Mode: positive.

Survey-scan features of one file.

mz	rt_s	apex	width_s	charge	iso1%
487.361	1711	2.1e6	19	-	-
483.409	1711	1.8e6	16	-	-
391.342	1711	1.7e6	16	1	29
237.164	1715	1.7e6	13	1	19
286.216	1715	1.5e6	16	-	-
421.352	1718	1.9e6	13	-	-
452.395	1718	1.3e6	22	-	-
394.353	1721	6.3e6	16	-	-
269.247	1721	2.0e6	66	-	-
333.300	1721	1.9e6	13	-	-
419.316	1724	4.5e6	47	-	-
350.326	1724	3.7e6	19	-	-
377.326	1724	2.9e6	19	1	25
355.282	1727	2.8e6	13	-	-
356.298	1727	1.4e6	63	-	-
480.157	1734	3.3e6	9	-	-
463.131	1734	3.2e6	9	1	32
570.458	1734	2.0e6	35	-	-
485.113	1734	1.5e6	9	-	-
145.442	1737	1.5e6	22	-	-
420.319	1737	1.4e6	25	-	-
229.141	1737	1.3e6	38	-	-
447.347	1740	2.7e6	38	-	-
283.263	1740	1.8e6	28	-	-
273.167	1743	1.5e6	16	-	-
301.141	1743	1.5e6	98	-	-
482.405	1746	2.0e6	13	-	-
422.290	1749	2.5e6	13	-	-
427.245	1749	2.3e6	13	-	-
405.264	1749	1.9e6	16	-	-
391.284	1749	1.6e6	95	-	-
506.384	1749	1.3e6	9	-	-
438.379	1752	2.1e6	16	-	-
301.141	1752	1.3e6	19	-	-
419.316	1756	4.8e6	22	-	-
321.206	1756	4.1e6	13	1	15
279.159	1759	4.2e6	25	-	-
361.237	1759	3.2e6	19	1	27
229.141	1759	1.4e6	38	-	-
378.264	1762	8.3e6	16	1	28
392.280	1762	2.4e6	22	1	22
145.442	1762	1.4e6	22	-	-
419.316	1765	4.6e6	22	-	-
383.219	1765	2.8e6	16	1	28
283.263	1765	2.4e6	25	1	23
378.264	1768	4.8e6	22	-	-
355.070	1768	1.5e6	19	1	18
526.431	1768	1.4e6	16	-	-
256.263	1771	1.2e7	9	1	25
145.443	1771	1.4e6	16	-	-
300.290	1771	1.3e6	32	-	-
256.263	1775	1.5e7	13	1	21
291.195	1775	1.5e6	13	1	20
145.443	1778	1.5e6	19	-	-
270.279	1790	3.9e6	16	-	-
599.410	1790	1.5e6	35	-	-
427.246	1793	2.2e6	13	-	-
506.384	1793	1.8e6	13	-	-
422.290	1793	1.7e6	13	-	-
